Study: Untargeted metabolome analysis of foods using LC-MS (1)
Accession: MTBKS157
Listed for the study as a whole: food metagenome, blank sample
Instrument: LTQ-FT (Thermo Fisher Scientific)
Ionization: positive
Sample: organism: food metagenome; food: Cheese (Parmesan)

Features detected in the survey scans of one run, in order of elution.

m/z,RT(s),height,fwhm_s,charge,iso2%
901.319,2894,1.8e6,12,-,-
897.911,2896,4.1e7,13,1,-
897.711,2896,3.9e7,13,1,-
898.112,2896,2.8e7,13,-,-
897.511,2896,2.5e7,13,1,-
897.312,2896,9.8e6,13,-,-
748.262,2896,3.3e6,13,2,-
1121.822,2896,3.0e6,12,-,-
1287.026,2896,2.0e6,12,-,-
1286.916,2896,1.6e6,13,-,-
782.673,2901,2.1e6,10,-,-
782.423,2901,2.1e6,11,2,-
833.705,2901,1.7e6,8,2,-
833.956,2901,1.5e6,13,-,-
1445.646,2903,1.4e7,22,-,-
1445.522,2903,1.3e7,20,1,-
1445.397,2903,7.7e6,22,-,-
1051.292,2903,2.1e6,18,1,44
1445.272,2904,3.6e6,20,-,-
1284.689,2904,3.1e6,20,-,-
1445.148,2904,2.0e6,23,-,-
1051.656,2906,1.4e7,17,-,-
1051.838,2906,1.3e7,20,-,-
1051.383,2906,4.9e6,17,-,-
963.935,2906,3.8e6,18,3,-
780.427,2906,1.7e6,12,2,-
1051.565,2907,1.0e7,22,1,-
1157.120,2907,9.6e6,18,-,-
1052.202,2907,3.5e6,22,-,-
890.249,2907,2.6e6,12,-,-
1156.720,2909,1.9e7,17,-,-
1156.819,2909,1.6e7,18,-,-
1156.920,2909,1.6e7,18,-,-
1156.620,2909,1.5e7,15,1,-
1445.771,2909,1.3e7,20,1,-
1445.896,2909,1.3e7,22,-,-
1284.911,2909,1.2e7,18,3,-
1446.020,2909,1.1e7,20,-,-
1051.929,2909,1.0e7,20,-,-
1156.520,2909,1.0e7,15,2,-
1052.020,2909,9.6e6,15,-,-
1051.475,2909,8.0e6,17,1,-
964.185,2909,7.2e6,17,-,-
1446.146,2909,6.5e6,26,-,-
1157.220,2909,6.4e6,15,-,-
1446.271,2909,6.4e6,20,-,-
1052.111,2909,6.3e6,17,-,-
964.019,2909,4.4e6,20,3,-
1156.319,2909,2.9e6,14,-,-
964.520,2909,2.9e6,14,-,-
1446.396,2909,2.8e6,25,-,-
889.941,2909,2.2e6,14,-,-
890.172,2909,1.9e6,25,-,-
1051.539,2909,1.6e6,16,-,-
1285.354,2910,1.5e7,20,-,-
1285.023,2910,1.4e7,22,1,-
964.102,2910,7.4e6,17,-,-
1285.689,2910,6.4e6,22,-,-
1284.801,2910,5.5e6,17,3,-
1156.420,2910,5.5e6,17,1,-
964.436,2910,3.3e6,23,-,-
890.094,2910,3.1e6,15,-,-
1052.385,2910,1.5e6,19,-,-
1051.747,2912,1.4e7,18,-,-
963.851,2912,2.2e6,17,2,-
890.018,2912,2.1e6,15,-,-
1157.321,2913,4.4e6,18,-,-
1196.284,2916,2.6e6,14,-,-
1196.161,2918,1.8e6,17,2,-
1063.475,2919,1.9e6,14,-,-
1196.410,2919,1.9e6,18,-,-
1063.809,2919,1.7e6,11,-,-
1063.364,2919,1.5e6,12,3,-
1196.035,2921,1.6e6,11,2,-
1067.980,2923,2.0e6,12,-,-
1067.379,2924,4.9e6,16,-,-
671.414,2924,2.5e6,20,1,-
1067.880,2924,1.8e6,17,-,-
1334.225,2926,6.1e6,11,-,-
1334.099,2926,5.8e6,14,-,-
1067.579,2926,5.5e6,16,-,-
1333.975,2926,5.2e6,11,1,-
1333.849,2926,4.4e6,12,2,-
1067.279,2926,3.8e6,17,2,-
1067.179,2926,2.5e6,16,2,-
1185.643,2926,2.4e6,17,3,-
1334.598,2926,2.2e6,14,-,-
1185.532,2926,1.6e6,12,3,-
1067.479,2927,5.5e6,19,-,-
1185.754,2927,4.8e6,14,3,-
1334.475,2927,3.1e6,16,-,-
1333.724,2927,2.1e6,12,1,-
970.436,2927,2.0e6,16,-,-
970.346,2927,1.9e6,9,-,-
953.479,2929,2.8e6,16,1,16
970.527,2929,2.3e6,16,-,-
970.709,2929,2.1e6,14,-,-
894.487,2930,3.6e6,13,1,-
970.619,2930,2.1e6,19,-,-
768.166,2932,8.3e6,13,2,-
